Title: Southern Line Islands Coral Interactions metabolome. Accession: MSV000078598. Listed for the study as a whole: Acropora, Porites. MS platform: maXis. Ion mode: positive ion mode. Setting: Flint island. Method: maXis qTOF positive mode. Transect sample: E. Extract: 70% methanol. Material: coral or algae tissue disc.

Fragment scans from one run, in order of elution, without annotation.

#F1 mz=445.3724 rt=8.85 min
strong (>30%): 131.9629 136.0524 137.0524 150.0939 167.0375 169.0473 169.9075 180.1519 197.0896 283.1262 285.1795 288.2361 289.0781 333.1681 341.1605 375.2795 384.1335 401.3572 403.2950 419.4844 442.3701 443.3438

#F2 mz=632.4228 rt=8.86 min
strong (>30%): 129.0571 157.0988 184.8978 207.7929 228.0966 233.0831 251.0925 269.1002 325.1652 358.3090 361.2022 395.2640 456.2637 519.2955 523.2508 533.3820 573.3819 575.3531 576.3617 629.4633 630.4102 630.5112

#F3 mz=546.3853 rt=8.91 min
strong (>30%): 225.0767 489.3201
medium (5-30%): 139.0753 161.0608 179.0718 183.0644 184.0651 207.0679 235.1288 281.1374 299.1451 377.1906 433.2559 437.2159 438.2494 483.3918 485.4022 490.3210 491.3228 543.4304 544.3537 546.3814

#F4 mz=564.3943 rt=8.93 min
strong (>30%): 92.0477 131.0909 135.1255 139.0753 151.0782 197.0806 215.1411 221.1554 226.9515 258.1280 300.3115 370.2616 391.2012 392.2375 452.2570 482.3848 504.3625 520.5771 525.3224 561.4372 562.3336 562.4481

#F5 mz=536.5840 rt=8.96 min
strong (>30%): 104.1149 136.1219 162.9420 193.0532 230.1058 235.1875 238.1084 239.0798 242.2849 249.1044 250.1487 261.2422 282.3137 286.9331 293.1631 366.1628 495.2550 520.5808 533.4059 533.4644 534.3105 534.3688

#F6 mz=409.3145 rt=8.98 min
strong (>30%): 58.9242 123.1217 135.0837 145.1009 162.0617 167.1077 167.1507 170.9650 172.9931 181.0827 189.0918 203.1115 213.1257 215.1411 217.1073 227.1440 233.1957 235.1235 277.1700 340.2310 352.1772 388.2127

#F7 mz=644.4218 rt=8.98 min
strong (>30%): 644.4131
medium (5-30%): 99.0483 223.1102 233.1197 250.1926 251.1316 267.0867 280.1520 288.9258 291.1527 302.1458 304.1279 305.1700 321.1532 358.8570 427.2487 435.3667 440.6651 475.4128 534.3062 599.4606 641.4305

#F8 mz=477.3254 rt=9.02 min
strong (>30%): 153.0533 365.1937 477.3223
medium (5-30%): 111.1216 155.0647 171.0691 172.1116 197.0794 323.1729 363.2134 366.1931 371.2111 389.2563 415.3612 418.2336 429.3286 439.0328 474.4079 475.2956 475.3463 475.3778 475.4120

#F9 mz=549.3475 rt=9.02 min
strong (>30%): 165.0571 183.0657 489.3193 546.3761 549.3394
medium (5-30%): 108.0817 137.0574 183.1370 195.1106 207.0629 209.0858 308.1848 309.0904 377.2028 405.8793 439.2163 463.2921 468.3093 490.3239 503.2300 546.4512 547.3882

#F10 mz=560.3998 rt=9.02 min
strong (>30%): 179.0699 197.0797 448.2686 451.2312 503.3326 558.3823 560.3919
medium (5-30%): 135.1137 152.0803 198.0854 223.0585 236.1248 239.0907 239.1149 276.1171 288.9155 391.2053 446.2524 452.2258 473.3924 501.3768 545.8646

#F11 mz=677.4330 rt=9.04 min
strong (>30%): 109.1021 115.0775 123.0797 165.1623 226.9556 234.0809 234.1935 235.1326 295.1122 335.1508 365.9839 367.3253 419.2315 487.3072 552.8526 563.8480 613.3527 617.4016 672.2577 674.4637 675.5032 675.5190

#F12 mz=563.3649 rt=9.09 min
strong (>30%): 179.0708 197.0818 560.3907 561.3954
medium (5-30%): 135.0815 215.0995 226.9468 235.1328 236.1275 237.1320 239.0934 254.1356 388.2449 391.2095 448.2672 449.2719 451.2328 452.2351 502.3729 503.3296 504.3380 561.4598

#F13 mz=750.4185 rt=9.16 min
strong (>30%): 709.3835 710.3837
medium (5-30%): 157.1062 166.1256 180.0745 215.1395 226.9522 293.1293 313.2024 406.2085 477.3136 479.3266 544.4709 626.4522 674.8873 685.4607 711.3835 711.4630 712.3886 746.8295 747.5161 748.4619

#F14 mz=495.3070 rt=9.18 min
strong (>30%): 95.0875 123.0840 137.1315 140.1452 164.0821 166.1023 179.1035 188.1403 190.1687 214.2515 226.9525 262.2435 279.1281 286.3096 307.1583 312.0787 321.2088 337.2088 409.2583 419.3658 451.2393 493.2768

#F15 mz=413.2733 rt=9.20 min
strong (>30%): 107.0887 161.0974 163.1538 175.1140 189.0172 189.0927 211.1477 231.1746 301.1409 302.1413 343.2996 410.4660 411.3379
medium (5-30%): 109.0624 133.1049 147.0796 175.1362 176.1169 190.0222 191.1059 193.1916 225.0706

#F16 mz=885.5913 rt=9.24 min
strong (>30%): 495.3004 496.3056
medium (5-30%): 209.1292 211.1373 237.1882 259.2774 270.9823 312.1812 391.2961 413.2671 414.2698 417.2740 438.5055 451.3809 473.3204 495.8152 497.3087 517.4012 571.5925 657.8204 748.4910 883.5551

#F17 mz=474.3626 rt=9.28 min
strong (>30%): 305.1302 360.2113 361.1945 362.2296 365.1940
medium (5-30%): 153.0549 171.0644 173.1212 179.1461 191.0177 248.0880 249.0661 249.1326 306.1325 356.0759 361.2718 363.2306 414.3149 417.2992 418.3760 436.2971 472.3433

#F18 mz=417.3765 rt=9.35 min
strong (>30%): 97.1048 153.0883 158.9727 168.0369 189.1573 217.1277 236.0909 253.1414 267.0451 307.1828 321.1197 336.1644 359.1510 363.1792 369.2388 371.2149 399.2663 401.2946 415.2230 415.2719 415.3649 417.3710

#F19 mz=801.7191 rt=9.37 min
strong (>30%): 222.1123
medium (5-30%): 176.1063 223.1167 240.1237 334.2398 338.3416
weak (<5%): 194.1195 352.2486

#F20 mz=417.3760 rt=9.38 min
strong (>30%): 125.0638 135.1160 153.0563 156.0626 169.0912 175.1489 189.1437 237.1052 240.1058 288.2732 291.1628 307.1620 314.2203 315.1665 331.2272 333.2043 347.1603 359.2001 376.2863 401.3033 415.2506 417.3740

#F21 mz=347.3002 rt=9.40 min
strong (>30%): 107.0826 109.0045 109.0980 121.1010 133.0998 135.0791 135.1165 136.1197 140.9617 149.1372 157.1037 161.0548 165.1701 172.1146 173.1397 177.0916 185.1306 189.1684 201.1618 203.1087 263.2050 329.1695

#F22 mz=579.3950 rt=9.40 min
strong (>30%): 577.3722 579.3871
medium (5-30%): 111.1238 147.0663 151.1124 157.0912 215.0594 238.1147 243.0694 274.1464 284.2946 294.9961 308.9051 323.1775 333.1971 375.3218 467.2560 503.4535 522.2980 576.3669 576.8926 577.4285

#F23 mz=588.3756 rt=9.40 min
strong (>30%): 71.1040 139.0706 149.0959 221.1258 235.1632 248.1317 249.1144 331.2961 341.2340 385.2616 418.2867 459.3169 459.3510 486.3720 501.4325 504.3068 525.2861 533.3819 585.3110 585.4369 585.4808 586.4187

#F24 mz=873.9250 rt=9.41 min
strong (>30%): 536.5773 537.5801
medium (5-30%): 158.9662 216.9239 235.2121 415.3935 422.2118 438.5016 445.3569 449.2674 483.5493 486.3527 487.3952 521.3886 534.5566 536.7104 538.4039 538.5887 539.5911 539.7070 637.3889 675.3991

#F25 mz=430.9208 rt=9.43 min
strong (>30%): 133.0947 139.0659 158.9632 173.9944 189.0397 195.0606 226.9525 287.2737 293.1359 303.2329 335.1909 347.2678 348.2105 363.1697 375.2484 391.2837 414.3439 429.1967 429.2413 429.2783 429.3246 429.3799

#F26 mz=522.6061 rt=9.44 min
strong (>30%): 109.1009 121.0982 137.0523 151.1441 193.0836 219.1707 223.0892 252.1575 252.8803 260.1334 263.1952 270.3238 278.1414 311.1442 314.8519 318.1449 341.3440 351.2065 448.2805 520.3635 520.4319 520.5069

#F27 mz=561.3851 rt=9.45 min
strong (>30%): 117.0716 123.0413 125.1083 165.0779 196.0959 207.1477 237.1117 252.1206 263.2081 309.1751 390.2700 392.2502 447.2907 449.2508 450.2680 487.3992 558.4420 558.5590 559.3934 559.4315 559.4679 559.5330

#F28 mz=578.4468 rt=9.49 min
strong (>30%): 578.4386
medium (5-30%): 97.1028 113.0602 127.1153 137.0569 140.0839 159.1106 181.1137 197.1173 226.9480 239.1351 242.9327 286.3028 305.1697 475.2864 475.3385 538.2879 575.3519 575.3961 575.4495 576.3536 576.8574

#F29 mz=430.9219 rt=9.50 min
strong (>30%): 90.9909 158.9661 226.9487 391.2771 429.2929 429.3227 429.3711
medium (5-30%): 123.0850 135.0512 155.9780 159.1232 177.0954 294.9343 301.3054 307.2385 310.1899 335.2963 363.3118 365.2377 365.2948 371.2953 372.9077

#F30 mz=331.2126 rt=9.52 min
strong (>30%): 163.1123 175.1384 212.2317 240.2724 329.1550 331.2087
medium (5-30%): 124.0155 135.1022 151.0953 165.0831 169.8245 203.0179 243.0849 259.1298

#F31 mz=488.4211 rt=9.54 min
strong (>30%): 485.3919 488.4151
medium (5-30%): 105.0717 158.9653 171.0614 185.1469 205.1276 209.1925 216.9285 225.0767 296.1219 350.2601 373.8466 375.2143 378.2232 401.2496 432.3135 451.9927 465.3253 473.3770 485.5315 486.4049

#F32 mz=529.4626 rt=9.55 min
strong (>30%): 529.4548
medium (5-30%): 125.1084 129.1024 135.1161 143.1060 150.1354 163.1429 165.0883 181.0801 181.1578 352.3641 379.1915 461.3684 463.3439 469.3310 473.3342 496.3337 526.3430 527.3438 527.4012 527.4622 527.8255

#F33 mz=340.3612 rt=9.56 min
strong (>30%): 94.9439 97.1029 107.0846 109.1021 121.0698 123.0774 125.0994 149.1298 151.1466 154.1260 171.0534 186.1827 211.0936 250.2302 254.2859 270.3205 271.1130 278.0419 282.2727 294.1522 295.2216 338.3405

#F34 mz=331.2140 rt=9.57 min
strong (>30%): 49.9999 109.1042 121.1004 123.1172 127.1064 135.0073 144.0909 169.0136 193.1279 195.0967 198.0546 203.1000 218.8674 243.1407 314.0650 316.1494 325.7047

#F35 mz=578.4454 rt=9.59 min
strong (>30%): 335.1872 578.4385
medium (5-30%): 95.0881 106.9549 111.1195 113.0615 157.1012 164.1102 193.0882 193.1279 253.1446 263.1597 308.1649 316.1849 351.2029 471.4026 515.3029 517.4128 543.8205 553.3862 575.3795 576.3724

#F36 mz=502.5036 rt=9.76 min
strong (>30%): 148.0454 167.0426 219.1502 232.9100 252.8692 261.1425 281.0988 321.2589 347.2493 367.1880 372.2484 390.2680 393.2237 439.2664 500.4155 500.5226 502.4995
medium (5-30%): 177.1300 185.8977 278.1383 301.1778 499.4089

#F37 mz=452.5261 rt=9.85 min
strong (>30%): 111.1153 123.0774 132.9890 172.1745 177.1669 191.1029 191.1662 200.2368 207.1361 228.2683 231.1423 247.2355 285.2833 329.1737 343.2034 380.3351 383.2791 391.2613 422.7226 424.2544 434.2995 449.2753

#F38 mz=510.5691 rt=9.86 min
strong (>30%): 510.5618
medium (5-30%): 109.0658 137.0616 181.0503 254.2850 282.3188 286.3098 492.5529
weak (<5%): 123.0864 137.1364 163.1514 199.0618 223.2590 258.2835 259.2888 283.3265 284.3030 493.5557 507.3327 508.3312 508.5495 508.5835

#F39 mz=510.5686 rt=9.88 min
strong (>30%): 181.0508 199.0599 254.2864 282.3142 492.5499 507.3425
medium (5-30%): 98.1040 109.0684 111.1178 123.1185 130.1677 137.1320 153.0597 258.2823 259.2807 283.3226 286.3141 286.3578 389.2890 456.3158 493.5545 508.5483

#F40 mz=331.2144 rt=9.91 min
strong (>30%): 91.8857 125.0885 140.1432 141.0565 173.1033 183.0866 184.1140 193.0564 201.1650 203.1033 204.1058 227.0731 227.1450 231.2156 241.1065 273.1493 275.1265 275.1628 311.2152 329.1014 329.1953
medium (5-30%): 298.8445

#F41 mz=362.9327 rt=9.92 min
strong (>30%): 158.9668 163.1075 183.0596 238.1396 320.3362 361.2023 361.2334 361.2667
medium (5-30%): 151.1469 181.0777 185.8899 195.0943 205.0794 223.0965 226.9527 227.0041 251.0911 277.1748 291.2449 303.1642 360.2615 361.3023

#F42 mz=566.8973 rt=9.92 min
strong (>30%): 226.9530
medium (5-30%): 123.1197 158.9655 173.1217 181.0938 199.0647 240.0970 277.1009 289.2173 331.0613 337.3120 362.9253 393.2610 430.9146 520.5775 534.8547 549.4708 563.3726 563.4261 563.7310 564.3761 565.3657

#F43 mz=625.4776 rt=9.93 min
strong (>30%): 163.0750 181.0498 235.0631 253.0710 254.0774
medium (5-30%): 117.0730 133.0632 135.0476 181.0880 183.1131 204.1339 207.0640 208.0686 209.0807 215.0331 225.0748 226.9512 234.1205 236.0613 273.1981 521.5976 622.4169

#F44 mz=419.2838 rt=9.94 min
strong (>30%): 114.0635 124.0775 146.9866 148.0018 149.0242 189.0151 193.0809 205.1218 236.2479 243.1532 249.2270 251.1221 261.0782 285.1054 327.1143 328.2024 349.1880 371.0540 381.7847 417.2216 417.2726 417.3013

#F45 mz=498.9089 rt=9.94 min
strong (>30%): 226.9510 362.9366 496.3519 496.8263 497.2361 497.3297
medium (5-30%): 112.0657 135.0559 155.1391 158.9641 181.0496 226.9197 233.0923 233.1166 255.2772 260.2812 296.0875 356.1700 455.3202 460.3709 496.2626 496.5362

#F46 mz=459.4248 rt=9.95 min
strong (>30%): 109.1011 151.0781 191.0068 213.1198 235.0838 245.1715 299.1502 313.2050 319.1967 326.1683 331.2200 333.1934 335.2528 343.1742 345.1422 361.1718 363.8396 371.2362 393.2049 457.2503 457.3183 457.4024

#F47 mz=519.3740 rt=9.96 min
strong (>30%): 407.2368 516.4418 519.3665
medium (5-30%): 137.0617 147.1217 158.9652 162.1300 173.0846 228.2378 231.1728 244.9908 295.1171 305.1978 408.2421 429.3575 445.3651 500.2743 502.4937 516.3652 517.3816 517.4276 517.4570

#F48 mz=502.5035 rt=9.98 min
strong (>30%): 500.5160
medium (5-30%): 87.9974 133.0878 165.0524 165.0882 167.1455 179.1009 185.0412 192.1391 193.0845 270.0197 319.1878 321.1519 323.1953 391.3365 417.2941 434.2378 445.3578 485.3936 500.3372 500.3987 500.6038

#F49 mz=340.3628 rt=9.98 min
strong (>30%): 88.0777 102.0913 109.0980 111.0818 127.0100 135.0037 135.1369 139.0753 142.0626 143.1274 171.1160 172.1680 184.1677 195.8119 200.2201 221.1998 228.2318 242.2609 249.2333 256.2671 264.7863 298.3040

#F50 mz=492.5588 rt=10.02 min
strong (>30%): 97.1080 98.9255 109.1021 122.1034 166.0973 219.1355 236.0338 242.2880 324.3162 377.2351 392.2228 405.2300 431.2691 433.2470 433.2967 434.2294 439.3290 489.3109 490.3264 490.4233 490.5367 490.8143

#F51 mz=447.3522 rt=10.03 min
strong (>30%): 107.9700 122.1022 133.1062 149.0217 149.0481 156.1347 158.9651 160.0813 178.9863 188.9877 231.1395 231.2182 261.1120 275.1292 307.1619 389.2289 391.2341 399.2329 445.2387 445.2794 445.3276 445.3705

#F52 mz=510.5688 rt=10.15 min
strong (>30%): 508.5438
medium (5-30%): 59.9552 114.0611 254.2821 256.2595 258.2815 282.3175 285.1145 286.3091 289.1282 397.2381 398.2370 416.0500 455.5486 469.3307 490.5341 492.5477 493.5470 493.5799 507.3209 508.3306 508.7178

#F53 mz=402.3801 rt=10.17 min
strong (>30%): 150.0902 402.3745
medium (5-30%): 103.0615 105.0695 112.9606 132.0836 133.0859 137.1361 147.0033 151.0959 156.9164 163.1578 215.1378 264.1451 315.2261 318.1659 329.1689 331.2122 335.1430 345.2008 373.2573 385.1046

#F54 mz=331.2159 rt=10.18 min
strong (>30%): 75.9917 124.0840 125.0992 129.0704 135.0094 137.0638 159.0979 173.0085 195.1409 220.1085 228.2344 256.1329 263.1239 270.2777 275.1519 276.1532 277.7629 278.0549

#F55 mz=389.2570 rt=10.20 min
strong (>30%): 121.9649 123.0466 137.0547 149.0909 168.1401 184.9003 203.8950 206.1263 219.1001 233.1257 233.1591 236.9121 237.0745 255.1626 294.2307 305.1351 313.0676 329.8593 341.1897 373.1732 387.2195 387.2758

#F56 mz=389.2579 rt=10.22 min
strong (>30%): 123.0798 164.1129 178.9783 204.1056 209.0757 236.1532 237.1391 273.1720 281.0771 282.1894 283.1765 291.0883 313.6598 319.1543 330.1706 333.1870 341.2023 354.4220 357.1513 361.2402 386.9708 387.2802

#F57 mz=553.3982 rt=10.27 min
strong (>30%): 313.1811 551.3554
medium (5-30%): 107.0865 115.0773 153.1325 158.1029 158.9650 263.2059 282.3167 283.3165 314.1792 315.1774 337.3255 454.7633 482.5512 485.3639 494.5563 519.8165 550.6222 551.6105 551.6425 553.4002

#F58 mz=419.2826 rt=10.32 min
strong (>30%): 95.0857 137.1364 158.9578 200.1104 219.0355 223.1996 226.9619 244.1600 247.1828 249.0694 279.1685 293.1335 351.2518 357.3303 361.2283 361.2743 367.2418 400.2019 417.2676 417.3051 417.3620 417.7580

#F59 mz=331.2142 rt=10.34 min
strong (>30%): 119.0848 122.0965 123.0462 123.0816 144.0882 151.1120 189.1021 195.0990 214.1170 240.8366 241.1394 243.1432 273.1644 275.1186 305.3569 313.1690 329.1948 329.2299

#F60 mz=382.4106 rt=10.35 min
strong (>30%): 158.1541
medium (5-30%): 140.1474 159.1582 160.1589 228.0808
weak (<5%): 105.0734 174.8509 237.1935 246.0473 277.1294 324.2257

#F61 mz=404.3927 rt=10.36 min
strong (>30%): 135.0023 158.9698 175.0352 176.0530 180.9805 193.0942 206.1259 229.9512 263.1591 270.9682 289.1415 292.1818 313.2007 319.2208 341.2624 343.2102 346.2551 347.1872 364.9708 385.2682 401.2643 402.4093

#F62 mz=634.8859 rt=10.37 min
strong (>30%): 226.9514
medium (5-30%): 118.0965 135.1111 158.9651 191.1163 227.9514 244.1622 290.1848 325.2156 334.1741 362.9194 366.2419 380.1793 396.4032 405.3366 417.7443 430.9073 502.4522 507.2147 563.3599 631.5211 632.5494

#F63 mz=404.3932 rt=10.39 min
strong (>30%): 123.0797 135.0046 178.1247 209.0629 215.1265 232.1361 249.1171 267.2111 277.1421 297.3251 317.2121 335.1108 337.2017 340.3558 344.1815 345.1200 345.2273 347.2631 361.2248 387.2189 389.2211 402.4088
